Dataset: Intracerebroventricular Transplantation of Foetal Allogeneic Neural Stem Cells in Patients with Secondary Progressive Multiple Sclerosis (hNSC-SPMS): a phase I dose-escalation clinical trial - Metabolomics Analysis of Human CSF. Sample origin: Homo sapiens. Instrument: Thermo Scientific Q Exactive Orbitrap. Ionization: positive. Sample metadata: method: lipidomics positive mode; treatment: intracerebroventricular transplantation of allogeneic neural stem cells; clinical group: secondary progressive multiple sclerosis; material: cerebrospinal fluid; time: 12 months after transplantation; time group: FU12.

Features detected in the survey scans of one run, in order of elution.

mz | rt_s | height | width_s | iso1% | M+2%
401.1663 | 116 | 7.9e4 | 12 | - | -
410.3742 | 117 | 2.5e5 | 10 | - | -
745.2172 | 117 | 2.2e5 | 7 | - | -
709.1476 | 117 | 2.2e5 | 5 | 57 | 51
746.2182 | 117 | 1.8e5 | 5 | 66 | -
374.3017 | 117 | 1.6e5 | 7 | - | -
725.1217 | 117 | 1.3e5 | 5 | - | -
195.1225 | 117 | 8.9e4 | 29 | - | -
167.1540 | 117 | 5.9e4 | 30 | - | -
198.2043 | 117 | 5.0e4 | 33 | - | -
382.0433 | 119 | 2.6e5 | 7 | - | -
605.1777 | 119 | 2.5e5 | 4 | - | -
561.0963 | 119 | 2.5e5 | 5 | 49 | -
360.0272 | 119 | 2.4e5 | 7 | - | -
491.1426 | 119 | 2.1e5 | 10 | - | -
326.9648 | 119 | 2.1e5 | 9 | - | -
361.0249 | 119 | 2.1e5 | 5 | - | -
324.9858 | 119 | 1.9e5 | 5 | - | -
344.9763 | 119 | 1.7e5 | 4 | - | -
491.1250 | 119 | 1.7e5 | 6 | - | -
607.1758 | 119 | 1.0e5 | 5 | - | -
361.0069 | 119 | 1.0e5 | 9 | - | -
357.2995 | 119 | 9.5e4 | 5 | - | -
419.0846 | 119 | 8.3e4 | 6 | - | -
597.1143 | 119 | 5.9e4 | 7 | - | -
263.2365 | 120 | 2.6e5 | 7 | - | -
471.0595 | 120 | 1.7e5 | 5 | - | -
302.2448 | 120 | 8.7e4 | 5 | - | -
245.2260 | 120 | 8.4e4 | 7 | - | -
358.0494 | 120 | 5.5e4 | 11 | - | -
589.3269 | 121 | 2.1e5 | 6 | - | -
531.2740 | 121 | 1.2e5 | 9 | - | -
285.2978 | 121 | 6.3e4 | 9 | - | -
167.0482 | 121 | 5.5e4 | 11 | - | -
420.3310 | 121 | 5.0e4 | 7 | - | -
595.1363 | 122 | 1.1e5 | 7 | - | -
392.1090 | 122 | 1.0e5 | 7 | - | -
496.4203 | 124 | 5.4e4 | 6 | - | -
563.0898 | 125 | 1.4e5 | 10 | - | -
326.0936 | 125 | 6.3e4 | 6 | - | -
244.1025 | 125 | 4.7e4 | 12 | - | -
387.3098 | 126 | 2.7e5 | 6 | - | -
341.3052 | 126 | 1.0e5 | 15 | - | -
542.1021 | 126 | 8.8e4 | 7 | - | -
354.2842 | 127 | 1.8e5 | 16 | - | -
171.1488 | 127 | 8.3e4 | 21 | - | -
142.0347 | 127 | 7.1e4 | 26 | - | -
168.1019 | 127 | 5.5e4 | 66 | - | -
778.2093 | 129 | 2.7e5 | 4 | 51 | -
724.4087 | 129 | 2.4e5 | 7 | - | -
819.2362 | 129 | 1.6e5 | 6 | 66 | -
257.2664 | 129 | 1.4e5 | 17 | - | -
659.2878 | 129 | 1.2e5 | 9 | - | -
173.1285 | 129 | 6.3e4 | 99 | - | -
299.2571 | 129 | 5.4e4 | 9 | - | -
412.3883 | 130 | 2.3e5 | 9 | - | -
553.8047 | 130 | 2.0e5 | 7 | - | -
249.0580 | 130 | 1.7e5 | 6 | - | -
286.0997 | 130 | 1.7e5 | 7 | - | -
612.2166 | 130 | 1.4e5 | 9 | - | -
226.0641 | 130 | 1.4e5 | 6 | - | -
372.2987 | 130 | 1.4e5 | 6 | - | -
563.1650 | 130 | 1.3e5 | 7 | - | -
339.0388 | 130 | 1.2e5 | 7 | - | -
319.2993 | 130 | 1.2e5 | 11 | - | -
554.8062 | 130 | 1.2e5 | 7 | - | -
610.2381 | 130 | 1.1e5 | 12 | - | -
619.1402 | 130 | 1.1e5 | 9 | - | -
221.0841 | 130 | 8.8e4 | 11 | - | -
301.0656 | 130 | 7.3e4 | 11 | - | -
203.0873 | 130 | 6.2e4 | 15 | - | -
281.0424 | 131 | 2.8e5 | 14 | - | -
554.5352 | 131 | 2.2e5 | 7 | 50 | -
452.3943 | 131 | 1.1e5 | 16 | - | -
248.9874 | 131 | 8.6e4 | 10 | - | -
399.3455 | 131 | 6.4e4 | 7 | - | -
208.0396 | 131 | 5.6e4 | 11 | - | -
228.2317 | 131 | 5.3e4 | 10 | - | -
563.0747 | 132 | 2.6e5 | 5 | - | -
580.1050 | 132 | 2.4e5 | 6 | - | -
507.0650 | 132 | 1.7e5 | 6 | - | -
656.1942 | 132 | 1.5e5 | 5 | - | -
598.1369 | 132 | 1.4e5 | 4 | - | -
491.0353 | 132 | 1.2e5 | 4 | - | -
370.3553 | 132 | 1.0e5 | 10 | - | -
210.0839 | 132 | 6.3e4 | 6 | - | -
228.1591 | 132 | 5.4e4 | 17 | - | -
304.2611 | 133 | 1.1e5 | 6 | - | -
572.1487 | 133 | 8.3e4 | 10 | - | -
283.2630 | 133 | 4.2e4 | 10 | - | -
748.2386 | 135 | 1.6e5 | 4 | - | -
730.2442 | 135 | 1.6e5 | 4 | - | -
483.2715 | 135 | 5.4e4 | 9 | - | -
644.1877 | 136 | 1.5e5 | 7 | - | -
238.0778 | 137 | 2.3e5 | 6 | - | -
239.0758 | 137 | 2.2e5 | 6 | - | -
181.0710 | 137 | 2.0e5 | 5 | - | -
522.2038 | 137 | 2.0e5 | 5 | - | -
498.1671 | 137 | 1.8e5 | 4 | - | -
515.1025 | 137 | 1.6e5 | 4 | - | -
360.3236 | 137 | 1.6e5 | 9 | - | -
545.0799 | 137 | 1.6e5 | 9 | - | -
709.1455 | 137 | 1.2e5 | 5 | 72 | 71
163.0603 | 137 | 1.0e5 | 7 | - | -
311.0971 | 137 | 9.2e4 | 9 | - | -
321.3151 | 138 | 7.8e4 | 7 | - | -
379.2816 | 138 | 6.7e4 | 6 | - | -
522.1172 | 138 | 4.7e4 | 9 | - | -
436.3422 | 138 | 3.8e4 | 5 | - | -
326.9649 | 140 | 2.7e5 | 7 | - | -
360.0271 | 140 | 2.2e5 | 11 | - | -
947.2338 | 140 | 2.2e5 | 7 | 78 | -
357.0495 | 140 | 2.0e5 | 11 | - | -
567.1177 | 140 | 1.7e5 | 7 | - | -
475.1853 | 140 | 1.7e5 | 7 | - | -
344.9764 | 140 | 1.6e5 | 6 | - | -
433.0833 | 140 | 1.2e5 | 11 | - | -
433.0649 | 140 | 1.1e5 | 11 | - | -
627.1615 | 140 | 9.8e4 | 11 | - | -
324.9860 | 140 | 9.3e4 | 19 | - | -
616.1210 | 140 | 8.5e4 | 5 | - | -
343.0137 | 140 | 7.7e4 | 9 | - | -
408.1170 | 140 | 7.5e4 | 28 | - | -
392.1075 | 140 | 6.4e4 | 7 | - | -
449.0791 | 140 | 5.1e4 | 7 | - | -
341.0022 | 140 | 4.4e4 | 11 | - | -
561.0977 | 141 | 2.5e5 | 6 | 39 | -
401.0752 | 141 | 2.4e5 | 10 | 32 | -
683.2353 | 141 | 1.8e5 | 5 | - | -
695.0939 | 141 | 1.6e5 | 11 | 66 | -
382.0436 | 141 | 1.6e5 | 11 | 37 | -
415.3410 | 141 | 1.4e5 | 5 | - | -
491.1251 | 141 | 1.3e5 | 10 | - | -
419.0853 | 141 | 1.3e5 | 7 | - | -
433.0470 | 141 | 1.2e5 | 6 | - | -
526.1390 | 141 | 8.8e4 | 10 | - | -
361.0070 | 141 | 7.9e4 | 9 | - | -
269.2110 | 141 | 4.5e4 | 70 | - | -
655.1028 | 142 | 9.2e4 | 10 | - | -
406.1376 | 142 | 4.1e4 | 23 | - | -
228.2320 | 142 | 3.7e4 | 31 | - | -
363.2528 | 142 | 3.7e4 | 10 | - | -
334.3102 | 145 | 9.1e4 | 9 | - | -
628.6221 | 145 | 8.5e4 | 7 | - | -
381.2971 | 147 | 1.9e5 | 6 | - | -
341.3049 | 147 | 8.0e4 | 10 | - | -
597.1144 | 148 | 1.1e5 | 27 | - | -
619.0969 | 148 | 6.0e4 | 8 | - | -
583.2055 | 148 | 5.2e4 | 9 | - | -
302.0577 | 148 | 4.3e4 | 10 | - | -
412.0936 | 148 | 3.8e4 | 32 | - | -
596.2232 | 150 | 2.1e5 | 8 | 53 | 40
589.1212 | 150 | 1.0e5 | 6 | - | -
655.1675 | 150 | 7.9e4 | 5 | - | -
563.1644 | 150 | 7.1e4 | 11 | - | -
584.2048 | 150 | 5.0e4 | 6 | - | -
506.1055 | 150 | 4.8e4 | 9 | - | -
228.1595 | 150 | 3.9e4 | 78 | - | -
399.3465 | 150 | 3.6e4 | 24 | - | -
475.0028 | 151 | 2.8e5 | 8 | 50 | 34
673.1965 | 151 | 2.7e5 | 5 | - | -
716.2280 | 151 | 2.5e5 | 8 | - | -
717.2286 | 151 | 2.1e5 | 6 | 51 | -
447.3464 | 151 | 1.5e5 | 10 | - | -
507.0663 | 151 | 1.4e5 | 6 | 42 | -
579.1957 | 151 | 1.2e5 | 8 | - | -
507.1565 | 151 | 1.1e5 | 8 | 37 | -
700.2519 | 151 | 1.1e5 | 6 | - | -
580.1966 | 151 | 7.7e4 | 6 | - | -
639.1610 | 151 | 6.9e4 | 5 | - | -
319.2994 | 151 | 6.8e4 | 10 | - | -
562.1282 | 151 | 4.0e4 | 9 | - | -
579.1053 | 152 | 2.8e5 | 9 | - | -
651.1015 | 152 | 1.9e5 | 6 | - | -
429.2399 | 152 | 1.7e5 | 10 | 26 | -
491.0348 | 152 | 1.4e5 | 6 | - | -
581.1024 | 152 | 1.2e5 | 8 | - | -
658.2032 | 152 | 1.1e5 | 6 | - | -
436.3420 | 152 | 1.1e5 | 13 | 38 | -
892.2770 | 152 | 1.0e5 | 5 | - | -
891.2768 | 152 | 9.7e4 | 5 | - | -
695.1376 | 152 | 9.4e4 | 8 | - | -
261.1484 | 152 | 9.2e4 | 8 | - | -
567.1241 | 152 | 9.0e4 | 5 | - | -
251.1278 | 152 | 7.9e4 | 19 | - | -
803.5422 | 152 | 7.1e4 | 5 | - | -
492.4045 | 152 | 6.7e4 | 9 | - | -
454.2925 | 152 | 5.4e4 | 8 | - | -
190.0498 | 152 | 4.8e4 | 8 | - | -
495.2694 | 152 | 4.4e4 | 10 | - | -
464.3728 | 152 | 4.2e4 | 12 | - | -
850.2501 | 153 | 1.7e5 | 5 | 62 | -
651.1443 | 153 | 1.0e5 | 8 | - | -
772.2903 | 153 | 9.7e4 | 5 | - | -
259.1903 | 153 | 7.8e4 | 10 | - | -
840.1562 | 153 | 6.8e4 | 8 | 63 | 53
478.1776 | 153 | 5.8e4 | 5 | - | -
337.0749 | 153 | 3.1e4 | 32 | - | -
595.1566 | 156 | 8.9e4 | 9 | - | -
852.2275 | 156 | 5.7e4 | 9 | 71 | 75
